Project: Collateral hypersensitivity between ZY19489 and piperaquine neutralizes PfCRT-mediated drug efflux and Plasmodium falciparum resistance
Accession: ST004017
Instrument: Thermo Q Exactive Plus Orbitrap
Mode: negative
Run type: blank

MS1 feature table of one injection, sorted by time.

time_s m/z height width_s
1288 373.264 2.7e5 7
1288 469.403 2.4e5 11
1288 539.445 6.9e4 11
1288 367.266 5.6e4 5
1289 412.320 1.2e5 5
1289 442.338 7.8e4 8
1289 466.319 6.0e4 8
1289 431.306 5.8e4 22
1290 307.196 5.3e5 5
1290 573.376 7.4e4 5
1290 495.346 2.6e5 6
1290 334.242 2.2e5 8
1290 378.249 2.0e5 5
1290 304.229 1.5e5 6
1290 377.253 1.1e5 5
1290 556.472 6.9e4 14
1290 470.406 6.7e4 9
1290 653.304 6.1e4 5
1290 436.357 5.7e4 15
1290 477.312 5.4e4 13
1291 401.340 2.6e5 8
1291 346.240 2.4e5 6
1291 489.279 1.1e5 5
1291 485.223 1.1e5 14
1291 507.382 6.9e4 33
1291 333.246 5.4e4 4
1291 487.264 1.2e5 5
1291 309.256 1.0e5 7
1291 330.266 8.3e4 7
1291 501.356 6.7e4 14
1293 332.225 1.4e5 9
1293 533.362 6.9e4 71
1293 429.371 6.2e4 25
1293 355.298 5.5e5 7
1293 448.309 1.1e5 8
1293 418.293 6.9e4 5
1294 357.314 1.7e5 8
1294 417.335 1.6e5 8
1294 485.434 1.3e5 20
1294 349.251 1.1e5 7
